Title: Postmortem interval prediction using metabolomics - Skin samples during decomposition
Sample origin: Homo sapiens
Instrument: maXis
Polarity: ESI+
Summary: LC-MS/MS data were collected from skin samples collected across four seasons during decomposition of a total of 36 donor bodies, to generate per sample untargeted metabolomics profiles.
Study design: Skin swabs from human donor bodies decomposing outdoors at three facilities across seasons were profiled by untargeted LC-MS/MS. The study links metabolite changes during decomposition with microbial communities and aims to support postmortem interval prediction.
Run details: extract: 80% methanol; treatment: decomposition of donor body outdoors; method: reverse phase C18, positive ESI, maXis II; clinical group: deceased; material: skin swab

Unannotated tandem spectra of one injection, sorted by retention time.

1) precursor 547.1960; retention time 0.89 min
{"peak_list": [[233.033,3],[233.079,12],[261.107,2],[337.032,5],[337.105,100],[338.111,20],[339.118,3]]}

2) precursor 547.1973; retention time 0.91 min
{"peak_list": [[233.025,3],[233.078,18],[234.091,2],[337.016,3],[337.104,100],[337.940,2],[338.037,3],[338.111,34],[365.141,3],[393.052,2]]}

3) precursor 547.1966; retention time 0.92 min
{"peak_list": [[149.063,3],[233.074,15],[337.025,3],[337.104,100],[338.112,24],[339.089,3],[365.106,2],[365.139,2]]}

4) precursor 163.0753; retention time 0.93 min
{"peak_list": [[87.048,9],[105.021,11],[106.025,14],[127.079,10],[128.073,10],[163.072,100]]}

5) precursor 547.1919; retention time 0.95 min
{"peak_list": [[157.084,3],[233.076,12],[337.011,3],[337.104,100],[338.056,4],[338.107,24],[339.109,3]]}

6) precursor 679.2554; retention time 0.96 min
{"peak_list": [[337.104,62],[338.107,15],[339.093,3],[339.115,3],[365.135,100],[366.104,8],[366.142,22]]}

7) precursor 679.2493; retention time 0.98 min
{"peak_list": [[337.104,57],[338.110,9],[365.136,100],[366.086,6],[366.137,21],[367.143,2],[537.322,2]]}

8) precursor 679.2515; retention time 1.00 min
{"peak_list": [[337.101,63],[338.106,17],[365.044,3],[365.135,100],[366.142,22],[367.133,3]]}

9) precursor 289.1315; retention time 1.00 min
{"peak_list": [[107.054,9],[191.068,3],[212.067,7],[230.067,15],[230.091,11],[245.068,7],[271.082,9],[277.069,6],[289.130,100]]}

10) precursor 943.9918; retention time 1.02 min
{"peak_list": [[184.969,11],[322.018,10],[337.111,10],[338.099,11],[380.946,12],[387.991,8],[389.107,8],[548.037,8],[574.136,7],[622.017,9],[647.056,10],[739.017,9],[758.567,11],[765.132,9],[789.995,15],[837.940,8],[933.131,7],[943.989,100]]}

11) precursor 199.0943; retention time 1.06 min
{"peak_list": [[105.034,24],[111.043,9],[125.121,10],[170.162,11],[193.043,9],[197.030,10],[199.094,100]]}

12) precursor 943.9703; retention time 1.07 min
{"peak_list": [[203.064,100],[272.962,47],[276.980,72],[324.121,36],[441.997,77],[546.840,67],[639.895,67],[786.213,48],[821.226,59]]}

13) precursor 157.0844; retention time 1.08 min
{"peak_list": [[97.061,5],[110.994,6],[141.049,8],[149.109,2],[153.953,11],[157.082,100]]}

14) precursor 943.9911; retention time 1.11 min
{"peak_list": [[268.935,8],[296.994,10],[387.005,3],[413.087,7],[472.862,5],[495.083,7],[566.932,5],[638.788,8],[665.979,3],[774.849,7],[842.921,7],[911.575,2],[927.131,3],[929.120,4],[943.978,100]]}

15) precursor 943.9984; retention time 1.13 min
{"peak_list": [[269.145,12],[339.182,10],[426.851,13],[491.251,9],[559.952,13],[561.241,10],[564.783,4],[632.941,4],[686.257,8],[707.179,9],[900.829,9],[901.990,7],[943.994,100]]}

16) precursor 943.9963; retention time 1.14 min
{"peak_list": [[331.992,9],[333.099,7],[378.915,13],[469.165,10],[544.944,10],[585.971,6],[631.064,9],[641.027,7],[657.976,5],[662.810,4],[677.984,6],[711.034,5],[741.212,4],[943.996,100]]}

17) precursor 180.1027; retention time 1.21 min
{"peak_list": [[95.974,10],[105.068,41],[108.978,19],[129.103,15],[137.062,13],[148.090,3],[171.033,11],[180.100,100]]}

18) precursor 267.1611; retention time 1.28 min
{"peak_list": [[171.139,9],[205.091,14],[239.011,18],[249.111,10],[267.159,100]]}

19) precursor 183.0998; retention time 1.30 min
{"peak_list": [[109.057,55],[111.086,66],[121.094,52],[125.981,87],[138.096,73],[141.956,74],[159.964,100],[165.086,57],[177.955,73]]}

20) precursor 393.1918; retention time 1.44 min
{"peak_list": [[149.013,10],[183.107,28],[200.104,10],[212.957,8],[221.034,9],[233.078,100],[234.085,22],[235.013,8],[235.056,8],[261.108,7],[293.171,7],[313.089,6],[328.168,7],[375.101,3]]}

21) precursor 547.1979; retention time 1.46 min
{"peak_list": [[233.077,11],[337.016,2],[337.102,100],[338.110,14],[339.112,3],[353.037,2],[359.073,2]]}

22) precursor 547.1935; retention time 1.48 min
{"peak_list": [[233.073,12],[234.085,3],[337.103,100],[338.070,4],[338.107,22],[339.109,4],[365.137,2]]}

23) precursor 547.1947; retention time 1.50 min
{"peak_list": [[233.081,12],[337.105,100],[338.104,14],[339.112,4],[365.133,2]]}

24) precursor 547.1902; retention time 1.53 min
{"peak_list": [[233.075,15],[234.059,3],[234.082,2],[337.104,100],[337.826,2],[338.033,3],[338.073,5],[338.108,21],[339.097,4]]}

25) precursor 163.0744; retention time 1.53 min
{"peak_list": [[105.033,59],[105.276,4],[163.073,100]]}

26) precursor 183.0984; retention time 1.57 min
{"peak_list": [[95.043,6],[97.974,4],[107.091,6],[113.958,6],[137.132,7],[148.978,6],[159.964,17],[171.792,8],[183.098,100]]}

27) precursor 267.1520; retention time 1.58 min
{"peak_list": [[107.091,31],[111.079,32],[165.122,16],[172.086,19],[173.099,16],[197.924,16],[267.154,100]]}

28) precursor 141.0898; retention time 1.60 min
{"peak_list": [[81.059,9],[95.087,68],[97.012,41],[97.044,25],[97.063,100],[97.116,13],[113.093,58],[123.072,83],[124.073,48],[131.962,27],[138.841,13]]}

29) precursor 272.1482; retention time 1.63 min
{"peak_list": [[144.060,7],[149.057,11],[163.073,9],[165.135,8],[171.999,2],[172.025,11],[172.057,100],[173.037,13],[173.061,18],[208.137,7],[211.189,6],[221.034,8],[226.144,10],[227.143,6],[230.000,7],[243.004,5],[262.065,8],[272.147,36]]}

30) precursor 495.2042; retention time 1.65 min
{"peak_list": [[163.081,7],[167.031,4],[229.068,5],[233.075,7],[277.098,5],[283.029,4],[291.087,5],[299.052,4],[301.090,4],[335.023,4],[336.915,6],[337.051,20],[337.099,100],[338.108,28],[339.120,3],[365.099,4],[406.033,4],[418.934,3]]}
